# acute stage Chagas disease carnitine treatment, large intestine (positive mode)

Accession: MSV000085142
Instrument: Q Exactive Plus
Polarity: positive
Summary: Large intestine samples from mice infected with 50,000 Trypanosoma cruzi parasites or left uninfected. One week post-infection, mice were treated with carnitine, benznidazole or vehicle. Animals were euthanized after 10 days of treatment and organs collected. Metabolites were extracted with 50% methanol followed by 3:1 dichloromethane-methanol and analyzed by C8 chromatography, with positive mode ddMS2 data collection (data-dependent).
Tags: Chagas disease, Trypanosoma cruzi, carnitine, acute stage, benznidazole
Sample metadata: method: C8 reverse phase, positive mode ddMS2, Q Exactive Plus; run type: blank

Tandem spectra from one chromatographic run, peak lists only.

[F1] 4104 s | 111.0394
mz  Abund
56.965  7
77.999  6
78.999  13
79.018  4
87.004  13
88.005  100
97.010  22
99.013  4

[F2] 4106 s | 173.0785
mz  Abund
56.965  12
72.938  5
86.097  9
90.904  33
113.964  7
130.046  5
131.930  38
131.974  11
149.940  25
173.078  100

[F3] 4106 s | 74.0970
mz  Abund
56.050  51
57.034  20
57.045  3
74.097  100

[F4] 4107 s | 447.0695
mz  Abund
82.065  66
131.974  74
132.958  39
181.990  67
197.985  37
214.016  38
225.979  51
286.001  56
328.011  35
346.021  100

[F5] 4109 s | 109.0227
mz  Abund
77.002  55
82.065  5
86.007  100
95.012  6
109.022  5

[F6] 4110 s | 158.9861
mz  Abund
58.961  33
76.933  52
90.977  22
94.944  14
97.992  43
116.002  34
117.960  100
134.012  12
135.970  12
158.986  11

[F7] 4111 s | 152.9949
mz  Abund
56.965  6
70.942  73
83.050  6
88.953  18
89.002  7
111.968  100
129.979  15
152.995  13

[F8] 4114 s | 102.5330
mz  Abund
56.965  100
59.061  8
61.008  8
70.013  41
79.018  43
88.023  5

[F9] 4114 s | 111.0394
mz  Abund
56.966  6
60.045  4
77.999  6
78.999  15
79.018  4
87.004  13
88.005  100
97.010  24

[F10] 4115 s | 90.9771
mz  Abund
65.039  16
73.085  100
85.066  6

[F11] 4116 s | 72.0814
mz  Abund
53.039  2
55.055  36
56.050  2
57.058  11
70.066  2
72.081  100

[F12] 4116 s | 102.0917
mz  Abund
56.965  100
61.008  7
70.013  42
79.018  47
88.023  6
102.092  5

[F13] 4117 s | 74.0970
mz  Abund
56.050  52
57.034  21
57.045  3
74.097  100

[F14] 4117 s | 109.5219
mz  Abund
77.999  53
87.004  100
96.009  5

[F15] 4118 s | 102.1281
mz  Abund
56.965  100
61.008  9
70.013  35
79.018  41
88.023  7
102.128  12

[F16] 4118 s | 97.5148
mz  Abund
56.050  11
56.965  100
69.045  8
70.066  12
80.050  4

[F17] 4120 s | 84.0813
mz  Abund
55.055  2
56.050  22
67.055  2
84.081  100

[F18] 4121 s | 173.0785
mz  Abund
56.965  14
86.097  13
90.904  44
113.964  6
130.046  6
130.065  5
131.930  37
131.974  10
149.940  32
173.079  100

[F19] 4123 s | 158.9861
mz  Abund
58.961  30
76.933  49
90.977  18
94.944  12
97.992  41
116.002  30
117.960  100
134.013  12
135.970  12
158.986  11

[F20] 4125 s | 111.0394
mz  Abund
56.965  7
60.045  5
77.999  7
78.999  15
79.018  4
87.004  12
88.005  100
97.010  23

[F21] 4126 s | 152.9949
mz  Abund
56.965  6
70.942  68
83.050  6
88.953  17
89.002  5
111.968  100
129.979  14
152.995  12

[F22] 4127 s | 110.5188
mz  Abund
72.938  5
77.999  53
78.999  6
87.004  100
88.005  31
97.010  7

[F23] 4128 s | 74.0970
mz  Abund
56.050  47
57.034  19
57.045  3
74.097  100

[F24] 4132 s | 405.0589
mz  Abund
64.978  25
131.974  19
132.958  18
155.974  22
173.985  97
197.985  25
215.995  100
234.006  30
276.016  94
346.021  22

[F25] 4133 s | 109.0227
mz  Abund
70.942  5
77.001  56
82.065  5
86.007  100
109.022  6

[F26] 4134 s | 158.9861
mz  Abund
56.965  11
58.961  30
76.933  49
90.977  20
94.944  14
97.992  41
115.047  10
116.002  26
117.960  100
158.986  11

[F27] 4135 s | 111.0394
mz  Abund
56.965  7
60.045  4
77.999  6
78.999  17
87.004  10
88.005  100
97.010  22

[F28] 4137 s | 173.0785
mz  Abund
56.965  13
72.938  4
86.097  11
90.904  38
113.964  8
130.064  4
131.930  40
131.974  10
149.940  33
173.078  100

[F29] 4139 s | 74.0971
mz  Abund
56.050  48
57.034  18
57.045  3
74.097  100

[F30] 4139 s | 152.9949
mz  Abund
56.965  6
70.942  73
83.050  7
88.953  18
89.002  5
111.968  100
129.979  15
152.995  11

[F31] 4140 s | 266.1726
mz  Abund
56.965  16
57.070  3
58.961  4
72.937  6
84.960  4
113.964  5
134.032  4
155.974  5
243.051  6
266.173  100

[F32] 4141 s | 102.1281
mz  Abund
56.965  100
61.008  8
70.013  43
79.018  45
88.024  6
102.128  12

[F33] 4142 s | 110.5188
mz  Abund
70.045  5
72.938  5
77.999  56
78.999  6
87.004  100
88.005  30
97.010  7
99.014  5

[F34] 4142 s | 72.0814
mz  Abund
53.039  2
55.055  34
56.050  3
57.058  10
70.066  1
72.081  100

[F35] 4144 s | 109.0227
mz  Abund
77.002  56
82.066  4
86.007  100
109.023  5

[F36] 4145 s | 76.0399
mz  Abund
58.029  15
58.066  100
59.037  64
76.040  83

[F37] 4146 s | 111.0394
mz  Abund
56.965  5
77.999  9
78.999  15
79.018  5
87.004  15
88.005  100
97.010  21

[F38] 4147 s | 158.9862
mz  Abund
58.961  29
76.933  53
90.977  18
94.944  13
97.992  40
116.002  29
117.960  100
134.013  11
135.970  14
158.986  11

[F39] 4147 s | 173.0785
mz  Abund
56.966  13
86.097  12
90.904  44
113.964  8
121.041  6
130.046  4
131.930  41
131.974  12
149.940  33
173.078  100

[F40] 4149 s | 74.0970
mz  Abund
56.050  53
57.034  20
57.045  4
74.097  100

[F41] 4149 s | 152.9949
mz  Abund
56.965  7
70.942  73
83.049  7
88.953  20
89.002  5
111.968  100
129.979  14
152.995  13

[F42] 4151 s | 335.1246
mz  Abund
56.965  8
64.978  7
70.060  4
105.070  5
121.029  5
300.970  5
335.124  100

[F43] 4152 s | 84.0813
mz  Abund
55.055  2
56.050  20
67.055  2
84.081  100

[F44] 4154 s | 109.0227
mz  Abund
77.002  49
86.007  100
109.022  6

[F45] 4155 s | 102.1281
mz  Abund
56.965  100
61.008  6
70.013  39
79.018  48
88.023  11
102.128  16

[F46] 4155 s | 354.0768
mz  Abund
62.982  17
72.081  12
104.993  17
132.987  78
146.019  10
216.024  18
226.069  10
244.079  35
336.066  20
354.076  100

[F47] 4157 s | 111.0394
mz  Abund
56.965  5
60.045  4
77.999  8
78.999  16
79.018  5
87.004  13
88.005  100
97.010  18

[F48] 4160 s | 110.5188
mz  Abund
72.938  5
77.999  51
87.004  100
88.005  26
96.010  6
97.010  5

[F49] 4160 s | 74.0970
mz  Abund
56.050  52
57.034  20
57.045  3
74.097  100

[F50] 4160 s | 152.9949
mz  Abund
56.965  7
70.942  73
83.050  6
88.953  17
89.002  5
111.968  100
129.979  16
152.995  12

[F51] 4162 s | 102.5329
mz  Abund
56.965  100
59.061  4
70.013  30
79.018  41
88.023  11

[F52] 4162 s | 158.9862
mz  Abund
58.961  30
76.933  51
90.977  19
94.944  13
97.992  40
116.002  26
117.960  100
135.970  14
136.008  12
158.986  13

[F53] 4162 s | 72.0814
mz  Abund
55.019  1
55.055  33
56.050  2
57.058  10
70.066  2
72.081  100

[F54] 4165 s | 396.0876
mz  Abund
62.982  15
104.008  12
104.992  31
132.987  13
144.039  8
172.034  7
216.024  31
336.066  100
396.086  54

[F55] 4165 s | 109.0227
mz  Abund
77.002  53
82.066  4
86.007  100
95.012  5
98.014  4
109.023  5

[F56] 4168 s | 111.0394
mz  Abund
56.965  6
60.045  4
77.999  7
78.999  16
79.018  5
87.004  12
88.005  100
97.010  19

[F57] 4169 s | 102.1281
mz  Abund
56.965  100
61.008  6
70.013  41
79.018  43
88.023  6
102.128  16

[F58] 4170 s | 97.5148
mz  Abund
56.050  10
56.965  100
69.045  6
70.066  11
80.050  5

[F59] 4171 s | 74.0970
mz  Abund
56.050  52
57.034  20
57.045  3
74.097  100

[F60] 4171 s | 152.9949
mz  Abund
56.965  7
70.942  74
83.050  6
88.953  20
89.002  5
111.968  100
129.979  16
152.995  13

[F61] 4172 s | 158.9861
mz  Abund
58.961  27
76.933  51
90.977  18
94.944  12
97.992  38
116.002  28
117.960  100
135.970  12
136.008  10
158.986  12

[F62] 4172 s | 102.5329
mz  Abund
56.965  100
61.008  9
70.013  36
79.018  41

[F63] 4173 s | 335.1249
mz  Abund
56.966  6
64.978  8
91.055  8
151.037  5
216.100  5
266.900  8
271.155  5
276.055  5
335.125  100

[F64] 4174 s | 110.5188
mz  Abund
72.937  6
77.999  56
87.004  100
88.005  30
90.948  5
96.010  6
97.010  8

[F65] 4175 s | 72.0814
mz  Abund
53.039  1
55.019  2
55.055  37
56.050  2
57.058  11
70.066  2
72.081  100

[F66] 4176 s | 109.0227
mz  Abund
77.002  58
82.066  5
86.007  100
95.012  4
109.022  5

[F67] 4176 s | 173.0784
mz  Abund
56.965  13
86.097  14
90.904  44
113.964  7
121.041  5
130.046  5
131.930  44
131.975  13
149.940  31
173.078  100

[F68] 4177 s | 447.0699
mz  Abund
82.066  88
131.974  69
132.958  57
181.989  77
197.984  49
214.016  38
225.978  49
239.995  36
286.000  50
346.021  100

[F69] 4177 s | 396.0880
mz  Abund
62.982  22
104.008  10
104.992  46
132.987  11
144.040  8
172.034  10
216.023  44
336.066  100
396.086  59

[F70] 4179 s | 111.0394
mz  Abund
56.965  6
60.045  6
77.999  6
78.999  12
79.018  4
87.004  13
88.005  100
97.010  20

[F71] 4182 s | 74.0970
mz  Abund
56.050  46
57.034  19
57.045  3
74.097  100

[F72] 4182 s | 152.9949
mz  Abund
56.966  6
70.942  71
83.050  7
88.953  19
89.002  5
111.968  100
129.979  14
152.995  13

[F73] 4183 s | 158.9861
mz  Abund
58.961  30
76.933  57
90.977  19
94.944  15
97.992  41
115.047  13
116.002  29
117.960  100
135.970  11
158.986  12

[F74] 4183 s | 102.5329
mz  Abund
56.965  100
59.061  5
61.008  4
70.013  38
79.018  41
88.024  8

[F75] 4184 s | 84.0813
mz  Abund
55.055  2
56.050  21
67.055  2
84.081  100

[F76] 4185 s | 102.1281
mz  Abund
56.965  100
61.008  7
70.013  42
79.018  42
88.023  7
102.128  11

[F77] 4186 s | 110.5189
mz  Abund
72.938  8
77.999  59
78.999  4
87.004  100
88.005  32
96.010  6
97.010  6

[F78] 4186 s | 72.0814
mz  Abund
55.055  34
56.050  2
57.058  10
70.066  2
72.081  100

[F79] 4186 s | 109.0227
mz  Abund
77.002  54
82.065  4
86.007  100
95.012  4
98.014  4
109.023  6

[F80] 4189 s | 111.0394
mz  Abund
56.965  7
60.045  4
77.999  6
78.999  20
79.018  8
87.004  15
88.005  100
97.010  20

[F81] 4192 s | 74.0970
mz  Abund
56.050  51
57.034  20
57.045  4
74.097  100

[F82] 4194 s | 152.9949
mz  Abund
56.965  7
70.942  74
83.050  7
88.953  20
89.002  5
111.968  100
129.979  14
152.995  13

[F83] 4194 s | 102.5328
mz  Abund
56.965  100
59.061  11
70.013  48
79.018  42
88.023  4

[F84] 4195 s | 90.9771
mz  Abund
65.039  18
71.069  8
73.085  100
80.093  7

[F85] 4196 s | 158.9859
mz  Abund
56.965  11
58.961  33
76.933  55
90.977  19
94.944  15
97.992  43
116.002  31
117.960  100
135.970  12
158.986  11

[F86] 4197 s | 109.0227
mz  Abund
77.002  54
82.066  5
86.007  100
95.012  4
109.022  5

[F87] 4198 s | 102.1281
mz  Abund
56.965  100
61.008  10
70.013  40
79.018  50
88.024  9
102.128  13

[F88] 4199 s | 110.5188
mz  Abund
72.937  5
77.999  56
87.004  100
88.005  32
96.010  5
97.010  5
99.014  5

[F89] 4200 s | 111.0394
mz  Abund
56.965  7
60.045  5
78.999  16
79.018  5
87.004  11
88.005  100
97.010  20

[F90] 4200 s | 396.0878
mz  Abund
62.982  17
104.008  15
104.992  36
132.987  14
144.039  4
172.034  9
216.024  45
336.065  100
396.087  62

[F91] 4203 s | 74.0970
mz  Abund
56.050  48
57.034  19
57.045  3
74.097  100

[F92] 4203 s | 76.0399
mz  Abund
58.029  15
58.066  100
59.037  61
76.040  84

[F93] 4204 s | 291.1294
mz  Abund
56.965  2
64.978  2
84.960  1
108.012  4
183.036  2
185.052  1
227.096  1
261.083  5
262.092  1
291.129  100

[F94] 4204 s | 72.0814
mz  Abund
53.039  2
55.055  34
56.050  2
57.058  11
70.066  2
72.081  100

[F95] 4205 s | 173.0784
mz  Abund
56.965  13
72.938  5
86.097  11
90.904  39
108.914  5
113.964  6
131.930  43
131.975  10
149.940  31
173.078  100

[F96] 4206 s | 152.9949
mz  Abund
56.965  8
70.942  73
83.050  6
88.953  21
89.002  5
111.968  100
129.979  14
152.995  14

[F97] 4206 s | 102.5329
mz  Abund
56.965  100
70.013  33
79.018  42
88.024  5

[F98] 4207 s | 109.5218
mz  Abund
77.999  52
87.004  100

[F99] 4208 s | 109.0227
mz  Abund
77.002  53
82.065  5
86.007  100
95.012  5
109.022  4

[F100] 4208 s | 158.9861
mz  Abund
58.961  29
76.933  50
90.977  21
94.944  15
97.992  44
115.047  11
116.002  35
117.960  100
135.970  12
158.986  10
